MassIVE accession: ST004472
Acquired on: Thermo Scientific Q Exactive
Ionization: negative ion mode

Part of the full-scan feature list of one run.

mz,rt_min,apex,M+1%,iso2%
169.123,2.57,2.8e5,-,-
329.086,2.57,2.7e5,37,-
485.248,2.57,2.0e5,67,-
697.317,2.57,1.8e5,-,-
799.008,2.57,1.6e5,-,-
546.319,2.57,1.5e5,-,-
473.327,2.57,1.2e5,-,-
474.256,2.58,2.2e5,44,-
257.175,2.58,2.2e5,-,-
361.238,2.58,1.5e5,-,-
350.175,2.58,1.5e5,-,-
605.405,2.58,1.3e5,-,-
279.378,2.58,1.3e5,-,-
255.104,2.58,3.2e5,-,-
372.159,2.58,1.2e5,-,-
263.130,2.59,5.5e5,33,-
295.227,2.59,4.7e5,23,-
518.287,2.59,1.8e5,-,-
441.337,2.59,1.5e5,-,-
463.261,2.59,1.4e5,-,-
448.742,2.59,1.3e5,-,-
696.314,2.59,8.0e5,-,-
180.842,2.59,2.2e5,-,-
357.164,2.59,1.5e5,-,-
331.191,2.59,1.3e5,-,-
926.519,2.59,1.2e5,-,-
138.019,2.60,9.3e5,8,-
264.138,2.60,3.0e5,35,-
216.106,2.60,1.8e5,-,-
449.247,2.61,1.2e5,-,-
140.919,2.61,4.0e5,-,-
448.241,2.61,2.3e5,-,-
178.844,2.61,2.2e5,-,-
696.242,2.61,1.9e5,-,-
587.415,2.61,1.5e5,-,-
499.154,2.61,1.3e5,-,-
142.917,2.62,4.7e5,-,-
390.239,2.62,1.4e5,-,-
309.243,2.62,1.3e5,-,-
343.149,2.62,6.7e5,38,-
172.142,2.62,3.5e5,-,-
222.091,2.62,1.8e5,-,-
695.239,2.63,6.2e5,-,-
253.144,2.63,5.7e5,17,-
209.154,2.63,2.5e5,-,-
250.145,2.63,2.5e5,-,-
461.363,2.63,1.8e5,-,-
282.096,2.63,1.6e5,-,-
469.226,2.63,1.6e5,-,-
585.327,2.63,1.2e5,-,-
417.231,2.63,1.0e6,22,-
656.554,2.63,3.2e5,-,-
156.111,2.63,2.5e5,-,-
615.447,2.63,1.7e5,49,-
241.181,2.63,1.5e5,-,-
364.172,2.63,1.5e5,-,-
263.164,2.63,1.2e5,-,-
450.926,2.63,1.2e5,-,-
153.092,2.64,9.3e5,11,-
347.115,2.64,5.3e5,42,-
225.062,2.64,2.0e5,-,-
402.020,2.64,1.9e5,-,-
387.097,2.64,1.5e5,-,-
627.520,2.64,6.4e5,44,10
443.247,2.64,5.0e5,34,-
429.337,2.64,3.0e5,33,-
329.191,2.64,2.9e5,24,-
745.283,2.64,2.1e5,-,-
558.291,2.64,1.6e5,-,-
535.303,2.64,1.4e5,-,-
560.335,2.64,1.3e5,-,-
271.228,2.65,7.9e5,20,-
655.551,2.65,6.4e5,-,-
529.256,2.65,5.6e5,29,-
351.164,2.65,1.5e5,-,-
166.040,2.65,8.2e5,-,-
283.079,2.65,4.4e5,-,-
259.074,2.65,2.3e5,-,-
150.009,2.65,1.4e5,-,-
683.582,2.65,1.4e5,-,-
335.222,2.66,2.1e5,-,-
533.289,2.66,1.8e5,-,-
327.174,2.66,1.2e5,-,-
159.029,2.66,8.8e5,-,-
192.049,2.66,7.7e5,12,-
365.117,2.66,1.6e5,-,-
265.180,2.67,4.4e5,-,-
219.175,2.67,3.6e5,-,-
289.101,2.67,2.1e5,-,-
164.035,2.67,1.8e5,-,-
92.025,2.67,1.2e5,-,-
329.154,2.67,4.5e5,-,-
311.222,2.67,2.4e5,-,-
361.180,2.67,2.0e5,-,-
333.206,2.68,1.5e5,-,-
358.152,2.68,1.2e5,-,-
510.252,2.68,6.4e5,40,-
163.076,2.68,5.9e5,-,-
242.176,2.68,4.2e5,-,-
396.348,2.68,3.2e5,-,-
